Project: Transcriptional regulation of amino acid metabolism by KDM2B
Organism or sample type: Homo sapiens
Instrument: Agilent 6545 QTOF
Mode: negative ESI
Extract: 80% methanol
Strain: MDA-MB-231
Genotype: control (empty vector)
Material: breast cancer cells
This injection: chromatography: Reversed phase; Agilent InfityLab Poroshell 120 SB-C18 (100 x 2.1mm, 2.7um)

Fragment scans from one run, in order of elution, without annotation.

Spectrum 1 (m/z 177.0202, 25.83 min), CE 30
pico 101.004 intens. 1.00, pico 146.026 intens. 0.33, pico 175.004 intens. 0.18, pico 133.029 intens. 0.14, pico 100.008 intens. 0.13, pico 78.957 intens. 0.09, pico 177.019 intens. 0.09, pico 131.015 intens. 0.06, pico 141.867 intens. 0.05, pico 158.925 intens. 0.03, pico 174.009 intens. 0.03, pico 92.995 intens. 0.03, pico 147.030 intens. 0.03, pico 134.026 intens. 0.03, pico 113.001 intens. 0.02

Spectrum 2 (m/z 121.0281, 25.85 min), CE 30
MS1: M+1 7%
pico 121.028 intens. 1.00, pico 72.838 intens. 0.05, pico 112.558 intens. 0.05, pico 51.236 intens. 0.04, pico 62.682 intens. 0.04, pico 55.877 intens. 0.04

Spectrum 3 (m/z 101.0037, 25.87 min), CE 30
pico 101.004 intens. 1.00, pico 72.204 intens. 0.10, pico 55.671 intens. 0.08, pico 52.822 intens. 0.07, pico 63.208 intens. 0.07, pico 87.119 intens. 0.07, pico 68.133 intens. 0.07

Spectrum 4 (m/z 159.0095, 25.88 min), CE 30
pico 159.010 intens. 1.00, pico 101.004 intens. 0.19, pico 100.008 intens. 0.06, pico 130.983 intens. 0.05, pico 115.019 intens. 0.02, pico 71.978 intens. 0.01, pico 102.988 intens. 0.01, pico 75.047 intens. 0.01, pico 123.135 intens. 0.01, pico 83.983 intens. 0.01

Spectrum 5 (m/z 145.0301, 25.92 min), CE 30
pico 145.030 intens. 1.00, pico 87.024 intens. 0.26, pico 101.004 intens. 0.24, pico 71.280 intens. 0.16, pico 57.131 intens. 0.08, pico 98.633 intens. 0.07, pico 111.562 intens. 0.06

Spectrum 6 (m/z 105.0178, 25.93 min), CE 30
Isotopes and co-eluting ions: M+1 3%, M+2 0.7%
pico 105.018 intens. 1.00, pico 72.992 intens. 0.61, pico 59.013 intens. 0.17, pico 75.007 intens. 0.14

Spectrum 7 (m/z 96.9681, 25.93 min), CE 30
pico 78.957 intens. 1.00, pico 79.956 intens. 0.12, pico 71.440 intens. 0.03

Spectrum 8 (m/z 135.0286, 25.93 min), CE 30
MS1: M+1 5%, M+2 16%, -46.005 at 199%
pico 75.007 intens. 1.00, pico 135.028 intens. 0.78, pico 72.964 intens. 0.56

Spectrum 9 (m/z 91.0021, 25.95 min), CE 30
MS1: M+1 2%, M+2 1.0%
pico 72.992 intens. 1.00, pico 72.536 intens. 0.65, pico 77.091 intens. 0.58, pico 52.909 intens. 0.53, pico 53.554 intens. 0.52

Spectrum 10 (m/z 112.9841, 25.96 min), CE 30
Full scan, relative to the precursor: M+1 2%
pico 68.994 intens. 1.00, pico 112.984 intens. 0.04

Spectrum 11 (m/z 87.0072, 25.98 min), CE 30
pico 87.007 intens. 1.00, pico 71.254 intens. 0.77, pico 76.363 intens. 0.30, pico 56.784 intens. 0.29

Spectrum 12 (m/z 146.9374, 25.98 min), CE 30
pico 102.947 intens. 1.00, pico 101.004 intens. 0.78, pico 72.966 intens. 0.63, pico 122.148 intens. 0.58, pico 52.042 intens. 0.47

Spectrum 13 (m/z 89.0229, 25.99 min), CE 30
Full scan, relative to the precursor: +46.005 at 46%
pico 89.023 intens. 1.00, pico 60.992 intens. 0.15, pico 72.992 intens. 0.07, pico 82.445 intens. 0.06, pico 73.623 intens. 0.05, pico 51.526 intens. 0.05

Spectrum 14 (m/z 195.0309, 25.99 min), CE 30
pico 160.840 intens. 1.00, pico 130.991 intens. 0.04, pico 89.004 intens. 0.03, pico 92.928 intens. 0.02

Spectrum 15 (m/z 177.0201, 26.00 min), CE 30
pico 101.004 intens. 1.00, pico 146.026 intens. 0.33, pico 175.004 intens. 0.19, pico 133.031 intens. 0.14, pico 100.008 intens. 0.12, pico 78.957 intens. 0.08, pico 177.019 intens. 0.08, pico 141.867 intens. 0.08, pico 131.014 intens. 0.06, pico 158.925 intens. 0.03, pico 92.994 intens. 0.03, pico 147.029 intens. 0.03, pico 134.026 intens. 0.02, pico 113.001 intens. 0.02, pico 102.008 intens. 0.02

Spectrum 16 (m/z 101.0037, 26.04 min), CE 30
pico 101.004 intens. 1.00, pico 72.204 intens. 0.10, pico 64.878 intens. 0.09, pico 99.216 intens. 0.08, pico 67.007 intens. 0.08, pico 61.214 intens. 0.08, pico 90.218 intens. 0.07

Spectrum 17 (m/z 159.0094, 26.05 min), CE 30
pico 159.010 intens. 1.00, pico 101.004 intens. 0.18, pico 100.007 intens. 0.06, pico 130.982 intens. 0.05, pico 114.987 intens. 0.01, pico 71.977 intens. 0.01, pico 97.064 intens. 0.01

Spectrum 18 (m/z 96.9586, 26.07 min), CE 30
pico 96.958 intens. 1.00, pico 78.957 intens. 0.40, pico 79.956 intens. 0.04

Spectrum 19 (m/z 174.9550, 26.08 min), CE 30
pico 146.959 intens. 1.00, pico 101.004 intens. 0.42, pico 146.026 intens. 0.28, pico 100.008 intens. 0.20, pico 72.992 intens. 0.19, pico 145.029 intens. 0.17, pico 130.943 intens. 0.13, pico 118.965 intens. 0.08, pico 75.007 intens. 0.06, pico 117.035 intens. 0.05, pico 103.918 intens. 0.04, pico 130.018 intens. 0.02

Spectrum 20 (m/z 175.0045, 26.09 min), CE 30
pico 146.959 intens. 1.00, pico 146.026 intens. 0.38, pico 101.004 intens. 0.36, pico 100.007 intens. 0.21, pico 145.028 intens. 0.16, pico 72.992 intens. 0.13, pico 130.943 intens. 0.11, pico 75.007 intens. 0.09, pico 118.965 intens. 0.09, pico 132.034 intens. 0.03, pico 117.035 intens. 0.03

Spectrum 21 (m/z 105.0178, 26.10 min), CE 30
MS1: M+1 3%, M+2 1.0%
pico 105.018 intens. 1.00, pico 72.992 intens. 0.55, pico 59.013 intens. 0.13, pico 75.007 intens. 0.10, pico 72.090 intens. 0.03

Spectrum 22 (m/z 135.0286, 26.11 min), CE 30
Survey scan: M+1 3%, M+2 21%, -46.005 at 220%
pico 75.007 intens. 1.00, pico 107.035 intens. 0.59

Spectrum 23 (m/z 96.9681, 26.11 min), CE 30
pico 78.957 intens. 1.00, pico 79.956 intens. 0.12

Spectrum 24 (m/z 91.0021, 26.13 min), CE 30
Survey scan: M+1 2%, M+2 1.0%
pico 72.992 intens. 1.00, pico 71.888 intens. 0.85, pico 76.709 intens. 0.80, pico 65.357 intens. 0.60

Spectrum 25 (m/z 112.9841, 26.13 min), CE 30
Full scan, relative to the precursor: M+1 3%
pico 68.994 intens. 1.00, pico 112.985 intens. 0.05

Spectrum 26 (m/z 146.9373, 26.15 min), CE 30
pico 87.924 intens. 1.00, pico 72.697 intens. 0.90, pico 84.653 intens. 0.77

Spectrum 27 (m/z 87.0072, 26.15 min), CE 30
pico 87.007 intens. 1.00, pico 72.964 intens. 0.37, pico 75.932 intens. 0.24, pico 54.691 intens. 0.23

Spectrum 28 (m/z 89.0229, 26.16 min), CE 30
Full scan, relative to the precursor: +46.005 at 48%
pico 89.023 intens. 1.00, pico 60.992 intens. 0.16, pico 72.992 intens. 0.14, pico 59.012 intens. 0.10, pico 77.942 intens. 0.07, pico 76.032 intens. 0.06

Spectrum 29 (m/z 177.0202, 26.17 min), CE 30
pico 101.004 intens. 1.00, pico 146.026 intens. 0.32, pico 175.004 intens. 0.21, pico 133.031 intens. 0.15, pico 100.008 intens. 0.12, pico 78.957 intens. 0.12, pico 141.867 intens. 0.10, pico 177.020 intens. 0.08, pico 131.014 intens. 0.05, pico 158.925 intens. 0.04, pico 113.001 intens. 0.04, pico 134.026 intens. 0.03, pico 132.034 intens. 0.03, pico 92.995 intens. 0.02, pico 147.029 intens. 0.02, pico 103.001 intens. 0.02

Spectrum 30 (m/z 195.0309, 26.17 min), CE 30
pico 160.840 intens. 1.00, pico 130.991 intens. 0.05, pico 89.003 intens. 0.04, pico 116.999 intens. 0.03

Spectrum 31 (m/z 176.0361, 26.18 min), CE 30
pico 101.004 intens. 1.00, pico 146.026 intens. 0.64, pico 100.008 intens. 0.21, pico 146.961 intens. 0.14, pico 133.031 intens. 0.12, pico 176.034 intens. 0.09, pico 131.014 intens. 0.08, pico 145.030 intens. 0.08, pico 78.957 intens. 0.06, pico 72.992 intens. 0.05, pico 174.009 intens. 0.05, pico 132.034 intens. 0.03, pico 158.925 intens. 0.03, pico 75.007 intens. 0.02, pico 113.001 intens. 0.02, pico 147.963 intens. 0.02

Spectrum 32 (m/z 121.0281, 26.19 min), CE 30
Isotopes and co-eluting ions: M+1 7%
pico 121.028 intens. 1.00, pico 69.756 intens. 0.34, pico 114.615 intens. 0.05, pico 50.495 intens. 0.05

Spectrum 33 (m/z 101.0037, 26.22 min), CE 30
pico 101.004 intens. 1.00, pico 65.051 intens. 0.07, pico 62.038 intens. 0.06

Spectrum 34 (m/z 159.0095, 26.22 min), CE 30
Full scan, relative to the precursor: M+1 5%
pico 159.010 intens. 1.00, pico 101.004 intens. 0.17, pico 130.982 intens. 0.06, pico 100.008 intens. 0.06, pico 102.988 intens. 0.02, pico 71.976 intens. 0.02, pico 114.987 intens. 0.01, pico 97.064 intens. 0.01, pico 92.089 intens. 0.01, pico 51.949 intens. 0.01

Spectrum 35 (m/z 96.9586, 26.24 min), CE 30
pico 96.958 intens. 1.00, pico 78.957 intens. 0.38, pico 79.956 intens. 0.04, pico 72.330 intens. 0.01

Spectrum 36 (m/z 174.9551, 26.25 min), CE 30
pico 146.959 intens. 1.00, pico 101.004 intens. 0.36, pico 146.026 intens. 0.26, pico 100.008 intens. 0.19, pico 145.028 intens. 0.18, pico 72.992 intens. 0.16, pico 130.943 intens. 0.11, pico 118.964 intens. 0.09, pico 75.007 intens. 0.05, pico 117.035 intens. 0.03, pico 130.018 intens. 0.02

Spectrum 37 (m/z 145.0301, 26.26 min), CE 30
pico 145.030 intens. 1.00, pico 101.004 intens. 0.23, pico 87.024 intens. 0.16, pico 90.922 intens. 0.06, pico 80.034 intens. 0.06

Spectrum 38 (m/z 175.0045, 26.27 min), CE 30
pico 146.959 intens. 1.00, pico 101.004 intens. 0.43, pico 146.026 intens. 0.36, pico 100.008 intens. 0.21, pico 145.029 intens. 0.19, pico 72.992 intens. 0.15, pico 130.943 intens. 0.11, pico 75.007 intens. 0.08, pico 118.965 intens. 0.08, pico 132.034 intens. 0.02, pico 117.035 intens. 0.02

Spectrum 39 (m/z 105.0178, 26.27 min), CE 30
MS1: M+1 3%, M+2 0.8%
pico 105.018 intens. 1.00, pico 72.992 intens. 0.60, pico 59.013 intens. 0.17, pico 75.008 intens. 0.15, pico 72.088 intens. 0.06

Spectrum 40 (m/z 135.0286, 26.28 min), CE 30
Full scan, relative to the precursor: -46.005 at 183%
pico 135.029 intens. 1.00, pico 75.007 intens. 0.85, pico 107.034 intens. 0.75

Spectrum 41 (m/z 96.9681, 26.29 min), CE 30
pico 78.957 intens. 1.00, pico 79.956 intens. 0.13

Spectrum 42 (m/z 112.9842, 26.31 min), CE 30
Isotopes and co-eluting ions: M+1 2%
pico 68.994 intens. 1.00, pico 112.985 intens. 0.06, pico 71.347 intens. 0.03

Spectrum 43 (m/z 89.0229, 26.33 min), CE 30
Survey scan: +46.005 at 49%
pico 89.023 intens. 1.00, pico 60.992 intens. 0.14, pico 72.992 intens. 0.10, pico 75.102 intens. 0.07, pico 58.027 intens. 0.06

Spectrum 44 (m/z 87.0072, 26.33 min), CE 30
pico 87.008 intens. 1.00, pico 72.964 intens. 0.21, pico 84.389 intens. 0.21

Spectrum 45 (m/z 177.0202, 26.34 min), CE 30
pico 101.004 intens. 1.00, pico 146.026 intens. 0.35, pico 175.004 intens. 0.18, pico 133.031 intens. 0.16, pico 100.008 intens. 0.13, pico 141.867 intens. 0.09, pico 78.957 intens. 0.09, pico 177.019 intens. 0.08, pico 131.015 intens. 0.07, pico 147.029 intens. 0.03, pico 158.925 intens. 0.03, pico 174.009 intens. 0.03, pico 102.008 intens. 0.03, pico 132.034 intens. 0.02, pico 147.963 intens. 0.02, pico 87.024 intens. 0.02

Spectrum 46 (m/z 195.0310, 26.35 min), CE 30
pico 160.840 intens. 1.00, pico 130.991 intens. 0.04, pico 89.004 intens. 0.03, pico 158.845 intens. 0.02, pico 92.928 intens. 0.02

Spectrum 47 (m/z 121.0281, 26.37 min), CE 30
pico 121.028 intens. 1.00, pico 69.755 intens. 0.30, pico 113.229 intens. 0.05, pico 57.701 intens. 0.05, pico 80.085 intens. 0.05

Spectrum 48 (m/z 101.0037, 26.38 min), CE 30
pico 101.003 intens. 1.00, pico 80.296 intens. 0.07, pico 50.635 intens. 0.06

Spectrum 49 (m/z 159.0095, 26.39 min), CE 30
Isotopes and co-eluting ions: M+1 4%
pico 159.010 intens. 1.00, pico 101.004 intens. 0.20, pico 130.983 intens. 0.06, pico 100.008 intens. 0.06, pico 114.987 intens. 0.02, pico 141.867 intens. 0.02, pico 71.976 intens. 0.02, pico 102.987 intens. 0.01, pico 116.002 intens. 0.01, pico 122.120 intens. 0.01

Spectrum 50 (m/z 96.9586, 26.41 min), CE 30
pico 96.958 intens. 1.00, pico 78.957 intens. 0.42, pico 79.956 intens. 0.05

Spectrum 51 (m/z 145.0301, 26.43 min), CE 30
pico 145.030 intens. 1.00, pico 101.004 intens. 0.30, pico 87.024 intens. 0.20, pico 56.052 intens. 0.07

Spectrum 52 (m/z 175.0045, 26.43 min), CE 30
pico 146.959 intens. 1.00, pico 101.004 intens. 0.41, pico 146.026 intens. 0.39, pico 100.008 intens. 0.22, pico 145.029 intens. 0.20, pico 72.992 intens. 0.12, pico 130.943 intens. 0.09, pico 118.965 intens. 0.08, pico 75.007 intens. 0.06, pico 117.035 intens. 0.04, pico 132.034 intens. 0.02, pico 103.918 intens. 0.02

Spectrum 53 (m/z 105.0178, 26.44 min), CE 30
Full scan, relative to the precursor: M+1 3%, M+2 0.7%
pico 105.018 intens. 1.00, pico 72.992 intens. 0.55, pico 59.012 intens. 0.18, pico 75.007 intens. 0.13, pico 72.088 intens. 0.07

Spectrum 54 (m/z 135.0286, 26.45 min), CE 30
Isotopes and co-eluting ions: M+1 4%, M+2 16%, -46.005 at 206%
pico 135.029 intens. 1.00, pico 87.007 intens. 0.57, pico 75.007 intens. 0.51, pico 115.019 intens. 0.47

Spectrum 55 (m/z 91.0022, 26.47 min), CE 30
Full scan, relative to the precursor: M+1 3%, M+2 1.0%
pico 72.330 intens. 1.00, pico 72.992 intens. 0.90, pico 70.270 intens. 0.85, pico 56.361 intens. 0.78, pico 52.959 intens. 0.78, pico 64.497 intens. 0.73, pico 65.164 intens. 0.72, pico 71.951 intens. 0.71

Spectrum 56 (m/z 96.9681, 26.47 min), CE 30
pico 78.957 intens. 1.00, pico 79.956 intens. 0.12, pico 72.964 intens. 0.02

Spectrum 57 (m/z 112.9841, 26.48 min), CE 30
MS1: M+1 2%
pico 68.994 intens. 1.00, pico 112.984 intens. 0.06

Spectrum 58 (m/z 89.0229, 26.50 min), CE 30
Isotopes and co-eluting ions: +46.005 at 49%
pico 89.023 intens. 1.00, pico 60.992 intens. 0.10, pico 72.992 intens. 0.06, pico 83.885 intens. 0.06

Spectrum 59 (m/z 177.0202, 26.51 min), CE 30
pico 101.004 intens. 1.00, pico 146.026 intens. 0.34, pico 175.004 intens. 0.16, pico 133.029 intens. 0.16, pico 100.008 intens. 0.14, pico 78.957 intens. 0.09, pico 177.019 intens. 0.06, pico 131.015 intens. 0.06, pico 141.867 intens. 0.05, pico 113.001 intens. 0.03, pico 174.009 intens. 0.03, pico 134.025 intens. 0.03, pico 92.995 intens. 0.02, pico 158.925 intens. 0.02

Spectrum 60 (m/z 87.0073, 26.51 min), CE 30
pico 87.007 intens. 1.00, pico 72.962 intens. 0.35, pico 74.993 intens. 0.24, pico 72.031 intens. 0.23, pico 67.047 intens. 0.22
